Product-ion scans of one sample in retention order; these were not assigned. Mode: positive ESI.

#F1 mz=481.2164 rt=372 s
223.136 3%
225.154 7%
233.070 3%
241.148 4%
243.165 3%
244.166 2%
251.079 3%
261.173 9%
269.178 2%
287.188 15%
305.197 3%
313.206 3%
331.213 6%
349.228 3%
357.242 2%
375.241 9%
376.240 5%
401.254 10%
402.265 5%
419.270 12%
420.269 4%
481.214 100%

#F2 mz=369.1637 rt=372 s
136.009 6%
136.919 10%
154.932 17%
172.942 9%
174.981 7%
175.935 6%
175.980 5%
190.953 32%
193.944 17%
208.965 15%
253.178 5%
273.138 5%
286.842 6%
308.314 5%
311.375 6%
317.164 8%
333.142 7%
345.205 8%
351.145 17%
353.889 4%
367.361 4%
369.160 100%

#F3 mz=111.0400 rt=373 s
74.977 100%
79.019 85%
88.023 66%
96.093 8%

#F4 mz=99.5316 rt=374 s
79.014 38%
88.023 100%
91.027 42%
97.028 80%

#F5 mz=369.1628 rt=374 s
136.922 20%
154.927 9%
157.936 13%
172.949 18%
174.978 11%
187.027 7%
190.953 30%
208.966 14%
212.921 8%
230.925 9%
234.867 8%
247.078 10%
255.088 10%
270.087 9%
273.855 12%
280.904 10%
332.874 9%
334.894 10%
351.159 8%
353.180 10%
365.050 9%
369.162 100%

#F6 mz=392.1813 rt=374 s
136.924 32%
167.106 39%
190.953 74%
240.130 26%
280.910 37%
288.823 32%
293.166 31%
328.929 20%
334.152 20%
336.874 23%
351.138 20%
354.870 29%
357.245 35%
369.165 100%
369.908 22%
372.160 24%
373.163 35%
379.890 43%
387.168 35%
388.178 30%
389.911 20%
390.283 21%

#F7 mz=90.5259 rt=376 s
79.015 17%
88.024 100%
88.562 2%

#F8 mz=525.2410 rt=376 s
189.041 2%
225.152 4%
233.071 4%
243.168 3%
251.085 2%
259.155 1%
261.176 4%
269.181 2%
287.191 5%
305.204 2%
331.213 4%
357.230 2%
375.236 4%
401.261 8%
402.262 1%
406.348 1%
419.267 4%
445.285 14%
446.289 4%
492.431 1%
498.996 1%
525.242 100%

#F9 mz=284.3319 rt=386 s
137.009 7%
177.159 2%
185.109 6%
205.113 1%
253.914 9%
260.124 5%
262.921 12%
263.923 8%
265.258 6%
284.332 100%

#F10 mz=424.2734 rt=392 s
80.054 4%
89.060 4%
133.090 3%
178.128 3%
211.053 5%
212.950 3%
233.065 5%
233.891 4%
260.910 4%
282.902 5%
303.055 4%
305.843 4%
316.854 4%
324.328 8%
331.167 4%
339.854 6%
354.873 4%
399.746 4%
421.262 5%
421.769 5%
422.261 6%
424.273 100%

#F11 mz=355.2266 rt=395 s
161.067 4%
171.034 3%
171.117 3%
190.055 4%
213.224 3%
227.102 3%
233.067 5%
234.082 3%
249.122 8%
251.080 4%
267.173 4%
277.095 4%
288.907 3%
294.158 3%
295.104 3%
304.919 4%
321.119 5%
326.955 3%
330.872 3%
333.212 12%
333.712 6%
355.225 100%

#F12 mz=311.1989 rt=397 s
145.017 3%
161.066 9%
161.110 6%
175.072 6%
182.039 4%
189.042 5%
189.212 2%
205.086 6%
207.052 8%
212.064 4%
226.041 4%
233.065 6%
251.083 8%
262.914 4%
263.855 3%
267.173 9%
277.092 5%
289.184 16%
289.683 4%
291.892 4%
303.111 2%
311.198 100%

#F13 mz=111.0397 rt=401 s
74.973 11%
89.507 7%
90.528 13%
92.988 11%
99.531 100%
99.662 7%
99.729 3%
101.247 4%

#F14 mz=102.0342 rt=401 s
79.018 37%
84.960 26%
88.024 63%
88.087 7%
91.026 20%
97.030 100%
97.989 17%

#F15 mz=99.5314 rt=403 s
79.018 27%
79.071 5%
82.025 14%
88.023 100%
89.022 25%
92.029 33%
97.027 45%
97.116 6%

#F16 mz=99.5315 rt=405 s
79.018 27%
88.024 100%
97.027 53%

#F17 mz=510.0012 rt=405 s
101.068 53%
208.960 43%
210.117 55%
223.894 44%
227.118 53%
278.064 43%
279.866 43%
312.960 48%
323.888 50%
329.974 45%
344.220 51%
377.465 51%
384.309 57%
390.841 42%
400.163 44%
442.835 43%
452.778 43%
478.746 41%
504.005 45%
506.815 44%
507.493 100%
507.993 78%

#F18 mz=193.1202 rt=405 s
93.071 22%
135.072 8%
162.955 57%
174.969 100%
174.995 12%
175.971 79%
176.042 47%

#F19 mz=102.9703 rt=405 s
84.960 12%
84.971 16%
88.023 100%
97.030 46%
102.969 41%

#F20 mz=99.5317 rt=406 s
79.020 100%
88.023 86%
92.093 4%
97.027 71%

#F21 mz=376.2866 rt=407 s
93.067 8%
217.075 12%
254.892 17%
267.839 6%
296.826 13%
302.249 9%
306.198 8%
311.877 16%
312.879 6%
329.674 10%
330.883 10%
336.264 12%
336.882 5%
340.885 10%
363.117 7%
367.878 12%
374.213 7%
376.286 100%

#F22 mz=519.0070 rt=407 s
150.970 32%
173.061 26%
197.092 32%
209.100 31%
240.113 50%
277.098 24%
284.136 29%
330.969 28%
335.397 30%
339.983 33%
377.173 30%
386.474 27%
451.477 25%
454.927 45%
469.242 31%
498.657 25%
499.008 35%
503.294 24%
507.496 100%
508.000 31%
517.377 33%
517.497 30%

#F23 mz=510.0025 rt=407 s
196.084 28%
211.074 27%
212.913 29%
238.140 28%
247.073 49%
250.945 29%
254.967 38%
255.026 27%
274.141 36%
312.855 30%
371.348 29%
431.506 32%
465.833 35%
498.509 43%
498.655 32%
499.000 30%
499.533 28%
507.502 100%
507.656 38%
507.999 49%
508.320 28%
508.495 30%

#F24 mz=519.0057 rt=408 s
136.121 17%
166.032 16%
174.071 42%
175.159 16%
217.085 16%
233.068 16%
237.158 18%
250.902 21%
256.127 17%
271.133 21%
281.151 17%
311.299 18%
348.978 17%
413.250 18%
435.816 19%
442.480 19%
486.809 16%
498.491 53%
507.499 100%
507.618 25%
516.506 35%
517.366 45%

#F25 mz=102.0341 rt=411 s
79.018 17%
84.959 18%
85.010 8%
88.023 100%
92.024 11%
97.029 23%
100.036 12%

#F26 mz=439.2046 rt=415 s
239.151 13%
256.879 9%
269.177 9%
271.192 26%
272.193 9%
287.203 9%
293.908 14%
315.220 21%
319.194 13%
322.888 10%
333.228 9%
338.202 14%
339.235 12%
341.242 27%
341.902 8%
359.244 30%
363.834 8%
383.852 9%
402.980 9%
421.192 50%
421.994 10%
439.207 100%

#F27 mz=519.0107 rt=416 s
89.059 12%
95.090 23%
218.943 14%
227.107 18%
238.128 12%
240.119 20%
290.937 13%
303.109 16%
311.298 29%
375.870 14%
377.891 12%
444.706 14%
459.824 15%
481.969 14%
498.481 21%
498.519 12%
500.774 13%
505.554 16%
507.498 100%
516.373 22%
516.774 15%
517.372 15%

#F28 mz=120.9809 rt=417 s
84.959 100%
91.888 10%
97.026 17%
102.971 14%
120.983 27%

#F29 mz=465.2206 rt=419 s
201.083 9%
223.061 10%
254.874 13%
255.232 12%
266.999 11%
269.178 17%
269.206 10%
271.174 11%
271.200 15%
272.200 12%
287.189 11%
311.918 9%
315.217 14%
315.247 10%
317.251 9%
333.236 12%
339.900 9%
341.234 9%
360.253 15%
403.270 30%
428.851 9%
465.218 100%

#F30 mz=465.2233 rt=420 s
226.119 7%
251.165 8%
253.190 11%
269.182 8%
271.192 19%
287.188 12%
289.204 12%
298.211 6%
341.235 15%
351.245 6%
359.249 11%
359.875 8%
360.245 6%
369.295 7%
371.109 7%
374.177 8%
377.257 6%
385.259 10%
403.276 22%
447.267 8%
448.241 6%
465.220 100%

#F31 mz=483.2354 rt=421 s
219.095 10%
251.169 8%
257.144 10%
273.210 8%
287.186 23%
292.903 11%
307.215 13%
315.212 13%
333.226 16%
334.668 11%
352.817 10%
371.850 8%
373.244 9%
389.856 11%
403.290 9%
423.253 8%
444.217 8%
453.725 9%
465.219 100%
466.230 25%
467.220 15%
481.346 16%

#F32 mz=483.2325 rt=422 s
247.093 22%
253.181 20%
271.198 35%
276.911 27%
283.097 26%
287.189 20%
301.919 28%
316.219 20%
377.246 27%
385.263 28%
398.977 20%
403.270 100%
413.721 20%
436.702 26%
458.440 38%
461.063 37%
464.846 22%
465.220 91%
466.220 71%
468.822 30%
480.787 31%
483.234 95%

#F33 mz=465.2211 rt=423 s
175.097 4%
254.186 4%
269.180 5%
271.194 12%
271.917 4%
287.191 8%
289.210 11%
297.208 9%
307.220 7%
315.214 4%
315.258 4%
341.345 4%
359.248 13%
363.224 4%
377.254 4%
378.880 5%
385.267 7%
403.274 16%
404.275 8%
433.738 4%
446.851 5%
465.219 100%

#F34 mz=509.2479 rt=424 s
233.071 7%
246.118 6%
253.177 10%
271.196 9%
272.204 12%
283.172 7%
289.204 18%
315.229 8%
341.236 8%
403.273 14%
424.483 7%
429.289 13%
430.289 7%
432.310 7%
447.309 9%
448.300 6%
460.234 6%
463.827 6%
498.487 10%
499.156 6%
507.504 14%
509.245 100%

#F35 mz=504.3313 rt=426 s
187.024 11%
190.050 17%
191.180 13%
235.914 20%
239.211 15%
246.889 13%
277.104 12%
284.854 16%
289.220 10%
331.177 11%
349.241 16%
360.370 14%
395.168 10%
404.777 15%
434.787 12%
457.807 12%
483.244 12%
487.315 12%
501.367 12%
501.816 24%
502.341 15%
504.325 100%

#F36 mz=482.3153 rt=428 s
102.062 8%
109.067 9%
133.088 9%
151.072 12%
177.111 9%
179.130 10%
198.232 7%
203.153 12%
209.114 9%
210.945 9%
224.906 7%
233.071 9%
283.159 9%
406.121 14%
429.287 11%
435.017 7%
438.872 6%
454.821 11%
459.486 13%
479.314 15%
479.795 19%
482.313 100%

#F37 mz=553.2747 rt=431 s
133.085 6%
189.041 5%
233.070 9%
251.079 6%
253.189 5%
269.181 5%
271.198 13%
283.265 11%
284.273 4%
305.196 4%
311.306 6%
315.228 11%
359.248 5%
405.280 5%
429.289 6%
456.247 5%
473.315 24%
474.321 6%
510.496 4%
541.898 6%
542.448 4%
553.270 100%

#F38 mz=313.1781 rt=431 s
235.907 52%
273.892 45%
285.881 23%
293.178 65%
294.078 44%
300.068 27%
311.189 63%
313.177 100%

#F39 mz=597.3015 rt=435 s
180.076 4%
189.046 9%
251.080 5%
269.245 7%
283.264 27%
284.264 4%
289.215 4%
311.292 6%
317.217 4%
325.309 4%
341.239 5%
403.271 4%
443.272 4%
448.472 4%
507.502 4%
517.344 25%
518.341 6%
538.793 4%
549.942 4%
559.233 4%
595.442 6%
597.299 100%

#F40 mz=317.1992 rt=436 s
167.064 42%
189.078 32%
198.085 50%
203.912 5%
215.180 33%
217.833 12%
251.089 40%
263.084 79%
264.156 41%
269.054 24%
272.883 32%
283.268 66%
288.893 23%
290.900 47%
299.187 33%
301.688 12%
305.090 25%
307.110 27%
317.197 100%

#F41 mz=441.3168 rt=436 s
201.994 1%
204.062 11%
309.195 2%
339.217 6%
340.167 3%
340.226 3%
353.256 4%
376.813 3%
381.113 2%
392.851 6%
395.259 9%
419.291 4%
420.277 5%
421.996 6%
435.254 3%
437.225 4%
441.315 100%

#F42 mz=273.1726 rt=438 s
117.045 10%
123.039 50%
131.999 5%
137.011 21%
154.055 29%
175.027 19%
207.050 17%
224.895 20%
234.906 32%
245.919 27%
261.116 16%
263.093 31%
264.083 8%
273.171 100%

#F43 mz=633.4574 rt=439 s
81.070 35%
95.084 44%
133.085 40%
189.115 44%
209.156 59%
221.114 35%
311.305 84%
335.294 46%
337.305 37%
340.329 42%
351.131 100%
361.201 41%
374.886 46%
386.048 58%
425.806 59%
449.249 45%
566.781 42%
604.409 36%
610.223 44%
617.419 59%
619.723 35%
631.688 38%

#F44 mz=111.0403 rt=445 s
74.977 63%
79.018 77%
88.025 100%
97.025 77%
100.009 65%

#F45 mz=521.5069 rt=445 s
233.071 26%
249.895 24%
283.106 30%
312.293 22%
323.258 28%
349.903 27%
395.979 36%
407.234 22%
427.841 22%
442.472 32%
455.514 38%
463.436 30%
475.304 22%
498.485 100%
498.585 25%
502.362 25%
507.487 46%
507.999 100%
511.510 29%
517.499 27%
519.235 26%
519.341 30%

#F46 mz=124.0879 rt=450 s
80.745 2%
124.088 100%

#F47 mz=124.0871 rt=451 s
123.089 8%
124.043 11%
124.086 100%

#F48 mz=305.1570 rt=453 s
229.081 12%
247.033 13%
275.156 16%
277.152 9%
303.303 12%
305.158 100%

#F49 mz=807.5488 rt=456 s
135.079 5%
234.073 7%
307.147 5%
425.180 6%
440.817 6%
463.328 7%
503.243 9%
535.377 5%
552.426 6%
567.802 6%
569.371 8%
637.096 7%
674.644 6%
733.507 6%
743.396 7%
748.534 7%
784.205 9%
789.538 5%
804.001 7%
804.523 8%
805.106 8%
807.539 100%

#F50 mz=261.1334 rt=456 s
175.007 9%
182.918 15%
218.894 14%
237.889 8%
261.134 100%

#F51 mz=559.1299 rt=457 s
233.087 3%
251.084 4%
252.092 2%
299.158 3%
301.200 3%
311.294 1%
317.202 3%
336.875 2%
340.935 1%
391.207 3%
404.812 3%
427.260 4%
428.829 5%
454.810 2%
473.723 1%
510.763 4%
513.150 4%
516.801 5%
556.370 3%
557.364 5%
557.396 9%
559.130 100%

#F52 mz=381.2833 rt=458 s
117.070 13%
168.182 2%
245.084 3%
260.160 12%
287.352 6%
327.392 2%
351.177 13%
364.183 11%
381.279 100%

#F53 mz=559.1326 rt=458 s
155.097 12%
223.091 10%
240.912 10%
271.087 12%
301.983 7%
359.261 11%
414.261 7%
452.721 11%
467.858 8%
468.833 15%
509.989 8%
515.315 7%
529.382 12%
530.757 14%
534.664 12%
538.447 6%
543.774 11%
556.404 11%
557.303 12%
557.361 22%
557.420 10%
559.135 100%

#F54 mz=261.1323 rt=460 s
109.100 8%
203.151 14%
212.265 2%
216.061 2%
261.133 100%

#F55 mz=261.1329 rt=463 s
145.016 3%
161.107 9%
200.079 11%
202.135 7%
217.032 7%
220.171 6%
244.093 9%
261.130 100%

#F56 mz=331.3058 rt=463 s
93.035 100%
97.106 90%
99.028 89%
123.115 82%
161.096 69%
163.061 50%
235.077 71%
270.846 65%
295.194 50%
295.278 52%
313.288 84%

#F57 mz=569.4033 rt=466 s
131.067 25%
332.850 9%
344.092 4%
363.848 15%
371.260 20%
378.819 7%
411.343 7%
460.810 12%
535.739 8%
539.335 13%
549.745 12%
553.009 15%
567.334 7%
567.439 10%
569.395 100%

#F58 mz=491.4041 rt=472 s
96.103 5%
137.138 22%
155.044 5%
240.922 17%
259.278 20%
290.188 5%
311.301 100%
311.768 8%
312.300 32%
335.158 18%
376.894 35%
382.838 8%
385.324 29%
388.781 23%
407.337 8%
407.988 15%
428.848 19%
429.365 15%
430.357 18%
439.817 22%
470.010 14%
475.972 7%

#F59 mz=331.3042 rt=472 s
93.069 69%
95.019 83%
123.122 20%
137.129 55%
189.084 100%
207.172 75%
263.089 64%
281.091 83%
306.863 13%
307.106 35%

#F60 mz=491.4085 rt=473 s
176.064 18%
241.916 17%
262.906 17%
280.913 15%
305.164 3%
311.297 100%
312.299 26%
325.944 4%
356.881 13%
360.843 14%
374.329 13%
384.830 10%
394.806 10%
400.856 17%
446.809 9%
470.307 8%
472.826 11%
473.384 18%
474.389 14%
476.807 11%
489.314 16%

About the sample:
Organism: Homo sapiens
Acquired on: maXis
Clinical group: healthy
Method: C18 reverse phase, ESI positive, maXis
Extract: ethanol-water 1:1
Material: facial skin swab
Data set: Shiseido skin samples
Accession: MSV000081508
